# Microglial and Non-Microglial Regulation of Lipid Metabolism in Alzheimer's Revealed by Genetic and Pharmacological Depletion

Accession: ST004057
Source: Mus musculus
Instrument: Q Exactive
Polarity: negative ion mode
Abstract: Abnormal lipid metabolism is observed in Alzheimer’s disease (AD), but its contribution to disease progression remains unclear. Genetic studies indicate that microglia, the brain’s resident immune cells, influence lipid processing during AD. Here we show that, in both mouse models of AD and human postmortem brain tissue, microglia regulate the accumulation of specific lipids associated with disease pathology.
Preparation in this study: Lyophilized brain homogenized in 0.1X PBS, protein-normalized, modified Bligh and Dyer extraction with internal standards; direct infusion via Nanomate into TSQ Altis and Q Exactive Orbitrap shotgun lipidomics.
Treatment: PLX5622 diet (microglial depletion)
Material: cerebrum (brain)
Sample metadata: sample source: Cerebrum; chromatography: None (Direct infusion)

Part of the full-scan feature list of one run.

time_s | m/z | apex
91 | 625.447 | 6.4e4
91 | 777.902 | 6.4e4
91 | 808.433 | 6.3e4
91 | 677.908 | 6.1e4
91 | 978.886 | 6.1e4
91 | 834.431 | 5.8e4
91 | 620.960 | 5.8e4
91 | 638.951 | 5.7e4
91 | 566.922 | 5.7e4
91 | 570.952 | 5.7e4
91 | 753.851 | 5.5e4
91 | 879.395 | 5.4e4
91 | 821.937 | 5.4e4
91 | 722.949 | 5.3e4
91 | 927.933 | 5.0e4
91 | 829.934 | 5.0e4
91 | 850.548 | 4.9e4
91 | 901.426 | 4.7e4
91 | 572.959 | 4.5e4
91 | 668.961 | 4.4e4
91 | 732.953 | 4.3e4
91 | 734.436 | 4.2e4
91 | 834.948 | 4.1e4
91 | 614.453 | 3.9e4
91 | 703.403 | 3.9e4
91 | 924.765 | 7.2e4
91 | 687.859 | 4.1e4
91 | 841.500 | 3.0e4
92 | 943.887 | 6.5e4
92 | 644.913 | 5.7e4
92 | 779.401 | 5.4e4
92 | 605.955 | 5.0e4
92 | 720.954 | 4.6e4
92 | 666.962 | 4.2e4
92 | 562.956 | 3.9e4
92 | 577.915 | 3.8e4
94 | 664.451 | 3.5e4
94 | 602.452 | 3.4e4
94 | 712.404 | 3.2e4
96 | 762.400 | 7.0e4
96 | 912.391 | 6.6e4
96 | 960.426 | 6.1e4
96 | 871.933 | 5.6e4
96 | 818.434 | 5.1e4
96 | 984.419 | 4.7e4
96 | 806.529 | 4.6e4
97 | 822.926 | 7.2e4
97 | 594.916 | 7.2e4
97 | 747.477 | 7.2e4
97 | 632.960 | 7.0e4
97 | 854.932 | 7.0e4
97 | 966.917 | 7.0e4
97 | 738.945 | 6.7e4
97 | 863.936 | 6.3e4
97 | 587.953 | 6.3e4
97 | 578.273 | 6.2e4
97 | 786.391 | 5.4e4
97 | 888.848 | 5.4e4
97 | 564.962 | 5.4e4
97 | 679.407 | 5.4e4
97 | 714.448 | 5.3e4
97 | 834.931 | 5.2e4
97 | 819.946 | 5.1e4
97 | 601.446 | 4.8e4
97 | 998.856 | 4.7e4
97 | 816.926 | 4.6e4
97 | 649.915 | 4.5e4
97 | 694.801 | 4.2e4
97 | 705.949 | 4.2e4
97 | 620.864 | 4.1e4
97 | 771.940 | 4.0e4
97 | 785.438 | 3.4e4
98 | 581.458 | 7.4e4
98 | 560.954 | 7.2e4
98 | 647.955 | 7.0e4
98 | 812.541 | 6.6e4
98 | 729.405 | 6.6e4
98 | 943.927 | 6.4e4
98 | 751.436 | 6.3e4
98 | 901.426 | 6.0e4
98 | 916.920 | 5.9e4
98 | 884.426 | 5.8e4
98 | 995.383 | 5.8e4
98 | 596.416 | 5.5e4
98 | 633.939 | 5.3e4
98 | 988.930 | 5.3e4
98 | 805.519 | 5.2e4
98 | 709.369 | 5.0e4
98 | 614.453 | 4.8e4
98 | 868.431 | 4.8e4
98 | 758.436 | 4.7e4
98 | 919.940 | 4.7e4
98 | 858.774 | 4.6e4
98 | 829.399 | 4.6e4
98 | 653.961 | 4.4e4
98 | 860.591 | 4.0e4
98 | 807.500 | 4.0e4
98 | 918.946 | 3.8e4
98 | 665.438 | 3.6e4
98 | 735.979 | 3.4e4
98 | 808.511 | 7.4e4
98 | 707.938 | 6.5e4
98 | 611.908 | 6.2e4
98 | 934.423 | 5.9e4
98 | 664.451 | 4.6e4
98 | 566.922 | 4.6e4
98 | 721.500 | 4.5e4
98 | 910.933 | 3.5e4
100 | 812.541 | 6.0e4
100 | 564.458 | 4.8e4
100 | 812.397 | 4.0e4
100 | 798.536 | 5.4e4
100 | 631.455 | 4.6e4
100 | 964.854 | 3.7e4
101 | 962.387 | 7.0e4
101 | 567.534 | 5.9e4
101 | 651.443 | 5.8e4
101 | 972.916 | 4.6e4
101 | 688.481 | 3.5e4
102 | 562.918 | 6.4e4
102 | 601.446 | 4.6e4
102 | 705.949 | 4.4e4
102 | 904.928 | 4.1e4
102 | 910.933 | 3.4e4
102 | 827.941 | 3.2e4
103 | 753.955 | 6.7e4
103 | 818.434 | 5.5e4
103 | 627.285 | 4.5e4
103 | 822.944 | 4.0e4
103 | 808.433 | 3.8e4
103 | 616.919 | 3.4e4
104 | 696.944 | 7.4e4
104 | 801.433 | 7.4e4
104 | 777.441 | 7.1e4
104 | 846.935 | 7.1e4
104 | 993.925 | 6.9e4
104 | 974.785 | 6.8e4
104 | 770.951 | 6.8e4
104 | 966.916 | 6.7e4
104 | 967.922 | 6.7e4
104 | 657.296 | 6.6e4
104 | 657.431 | 6.5e4
104 | 810.898 | 6.4e4
104 | 810.939 | 6.2e4
104 | 585.238 | 6.2e4
104 | 581.966 | 6.1e4
104 | 573.275 | 6.0e4
104 | 703.299 | 5.8e4
104 | 629.412 | 5.6e4
104 | 670.958 | 5.5e4
104 | 599.254 | 5.5e4
104 | 896.932 | 5.4e4
104 | 620.864 | 5.3e4
104 | 681.959 | 5.3e4
104 | 555.227 | 5.2e4
104 | 871.932 | 4.9e4
104 | 665.314 | 4.8e4
104 | 699.912 | 4.8e4
104 | 927.934 | 4.6e4
104 | 834.430 | 4.5e4
104 | 898.862 | 4.4e4
104 | 805.943 | 4.2e4
104 | 953.940 | 4.2e4
104 | 620.960 | 4.1e4
104 | 845.394 | 4.0e4
104 | 566.922 | 3.6e4
104 | 687.859 | 3.5e4
104 | 879.931 | 4.6e4
104 | 829.935 | 3.4e4
104 | 799.906 | 3.1e4
106 | 581.293 | 4.7e4
106 | 617.301 | 3.8e4
107 | 583.259 | 6.7e4
107 | 587.290 | 6.3e4
107 | 571.259 | 5.7e4
107 | 567.227 | 5.6e4
107 | 809.517 | 5.1e4
107 | 794.546 | 4.9e4
107 | 611.254 | 4.7e4
107 | 748.987 | 4.5e4
107 | 597.238 | 4.4e4
107 | 800.543 | 4.3e4
107 | 701.322 | 3.5e4
108 | 993.884 | 6.2e4
108 | 567.535 | 5.1e4
108 | 557.280 | 4.8e4
108 | 607.456 | 4.3e4
108 | 829.934 | 4.2e4
108 | 620.960 | 3.7e4
108 | 566.922 | 3.6e4
108 | 762.400 | 3.1e4
109 | 688.481 | 5.9e4
109 | 685.445 | 4.5e4
109 | 834.948 | 4.4e4
109 | 998.855 | 4.1e4
109 | 631.455 | 4.0e4
109 | 991.418 | 3.6e4
109 | 972.916 | 3.5e4
109 | 701.457 | 5.3e4
109 | 720.954 | 3.6e4
111 | 812.397 | 5.5e4
111 | 896.932 | 5.3e4
111 | 988.930 | 4.5e4
111 | 907.635 | 3.6e4
111 | 821.937 | 3.1e4
111 | 772.527 | 3.2e4
112 | 834.931 | 3.9e4
112 | 879.395 | 3.4e4
113 | 550.948 | 5.0e4
113 | 627.912 | 3.8e4
113 | 951.423 | 3.4e4
114 | 565.518 | 6.0e4
114 | 808.433 | 5.6e4
114 | 934.423 | 4.9e4
114 | 838.938 | 4.9e4
114 | 668.962 | 4.3e4
114 | 725.490 | 3.5e4
114 | 816.926 | 3.4e4
114 | 694.910 | 3.3e4
114 | 806.544 | 3.2e4
114 | 586.862 | 2.9e4
114 | 559.471 | 2.9e4
114 | 762.506 | 7.2e4
114 | 736.483 | 4.8e4
115 | 585.311 | 5.4e4
115 | 829.399 | 4.4e4
115 | 960.426 | 3.9e4
115 | 813.547 | 3.0e4
115 | 718.464 | 5.1e4
116 | 633.939 | 3.5e4
116 | 620.864 | 3.0e4
116 | 735.441 | 2.4e4
117 | 677.908 | 5.1e4
117 | 812.540 | 4.5e4
117 | 735.476 | 4.5e4
117 | 736.986 | 4.2e4
117 | 665.438 | 3.7e4
117 | 938.831 | 3.5e4
117 | 720.954 | 3.4e4
117 | 862.394 | 3.2e4
117 | 779.401 | 3.0e4
117 | 868.430 | 2.7e4
117 | 701.457 | 2.6e4
117 | 921.930 | 2.4e4
117 | 681.441 | 6.9e4
117 | 748.986 | 5.9e4
117 | 761.491 | 5.4e4
117 | 594.916 | 4.3e4
117 | 941.803 | 4.1e4
117 | 879.604 | 4.1e4
117 | 812.397 | 4.0e4
117 | 794.545 | 3.8e4
117 | 850.548 | 3.6e4
117 | 763.508 | 3.5e4
117 | 674.396 | 3.2e4
117 | 796.511 | 3.1e4
117 | 721.500 | 3.1e4
117 | 871.933 | 2.7e4
117 | 678.463 | 2.6e4
117 | 657.431 | 2.6e4
118 | 699.494 | 4.8e4
118 | 747.477 | 4.0e4
118 | 854.932 | 3.3e4
118 | 581.513 | 2.8e4
118 | 659.548 | 2.8e4
118 | 593.459 | 2.3e4
120 | 644.913 | 2.7e4
120 | 607.456 | 2.6e4
120 | 772.986 | 2.3e4
120 | 782.432 | 2.8e4
120 | 633.331 | 2.5e4
120 | 845.897 | 2.0e4
120 | 841.636 | 1.9e4
121 | 744.900 | 2.1e4
121 | 632.960 | 2.8e4
121 | 815.562 | 1.7e4
122 | 724.498 | 2.6e4
122 | 863.609 | 2.2e4
122 | 806.544 | 3.2e4
122 | 779.401 | 2.6e4
122 | 834.560 | 2.5e4
122 | 550.948 | 2.3e4
122 | 822.525 | 2.0e4
123 | 551.954 | 5.5e4
123 | 812.539 | 3.7e4
123 | 810.898 | 2.9e4
123 | 583.471 | 2.6e4
123 | 738.944 | 2.6e4
123 | 665.314 | 2.4e4
123 | 739.507 | 2.3e4
123 | 631.455 | 1.9e4
124 | 978.886 | 4.8e4
124 | 677.909 | 2.7e4
124 | 821.544 | 1.9e4
124 | 704.405 | 1.8e4
124 | 611.908 | 3.2e4
124 | 773.993 | 2.3e4
127 | 812.540 | 3.5e4
127 | 806.529 | 3.0e4
127 | 827.941 | 2.1e4
127 | 913.528 | 1.4e4
129 | 742.385 | 2.6e4
129 | 553.279 | 1.9e4
129 | 794.896 | 3.3e4
129 | 723.476 | 2.5e4
129 | 633.940 | 2.1e4
130 | 880.941 | 2.8e4
130 | 954.925 | 2.0e4
130 | 557.308 | 1.7e4
130 | 726.499 | 3.3e4
130 | 974.830 | 2.7e4
130 | 975.780 | 2.7e4
130 | 861.547 | 2.7e4
130 | 854.495 | 2.4e4
130 | 951.424 | 2.4e4
131 | 711.902 | 5.3e4
131 | 632.960 | 2.3e4
131 | 961.885 | 6.1e4
131 | 812.539 | 4.6e4
131 | 727.905 | 4.1e4
131 | 801.403 | 3.5e4
131 | 836.577 | 3.0e4
131 | 772.484 | 2.9e4
131 | 796.511 | 2.8e4
131 | 665.314 | 2.8e4
131 | 993.884 | 2.7e4
131 | 822.527 | 2.5e4
131 | 845.897 | 2.4e4
132 | 806.529 | 2.3e4
132 | 678.463 | 2.3e4
135 | 728.376 | 4.0e4
135 | 913.528 | 2.4e4
135 | 665.437 | 2.4e4
135 | 861.547 | 2.1e4
135 | 601.446 | 2.1e4
135 | 583.258 | 2.8e4
135 | 620.864 | 2.2e4
135 | 844.605 | 1.9e4
136 | 683.936 | 3.0e4
136 | 822.926 | 1.9e4
136 | 772.484 | 4.1e4
136 | 668.961 | 3.8e4
136 | 635.448 | 3.3e4
136 | 784.986 | 3.2e4
136 | 550.948 | 2.8e4
136 | 818.434 | 2.6e4
136 | 944.821 | 2.5e4
136 | 886.889 | 2.3e4
136 | 863.608 | 2.2e4
137 | 738.500 | 5.4e4
137 | 753.954 | 2.5e4
137 | 707.937 | 2.4e4
137 | 975.780 | 2.3e4
137 | 742.536 | 2.2e4
137 | 960.426 | 2.1e4
137 | 679.407 | 2.0e4
137 | 796.938 | 3.0e4
137 | 563.502 | 1.9e4
137 | 620.919 | 1.9e4
138 | 651.443 | 2.5e4
138 | 960.888 | 2.4e4
138 | 858.430 | 3.8e4
138 | 880.941 | 3.6e4
138 | 910.891 | 3.5e4
138 | 632.960 | 3.5e4
138 | 727.508 | 3.1e4
138 | 685.445 | 2.7e4
138 | 773.994 | 2.4e4
138 | 701.439 | 2.4e4
138 | 725.489 | 2.4e4
138 | 727.001 | 1.8e4
139 | 751.436 | 3.2e4
139 | 557.456 | 2.6e4
139 | 562.918 | 2.4e4
141 | 860.894 | 2.5e4
141 | 701.439 | 2.3e4
143 | 772.986 | 2.8e4
143 | 700.536 | 1.8e4
143 | 737.491 | 5.1e4
143 | 807.931 | 5.1e4
143 | 758.532 | 4.1e4
143 | 751.001 | 3.2e4
143 | 583.258 | 2.7e4
144 | 763.509 | 7.1e4
144 | 726.541 | 6.6e4
144 | 772.526 | 6.4e4
144 | 585.311 | 6.3e4
144 | 688.481 | 6.1e4
144 | 724.484 | 5.8e4
144 | 761.993 | 5.5e4
144 | 812.533 | 5.4e4
144 | 817.577 | 5.3e4
144 | 747.477 | 5.3e4
144 | 862.606 | 5.0e4
144 | 842.588 | 4.9e4
144 | 830.532 | 4.9e4
144 | 723.476 | 4.8e4
144 | 607.456 | 4.7e4
144 | 835.585 | 4.2e4
144 | 704.405 | 4.1e4
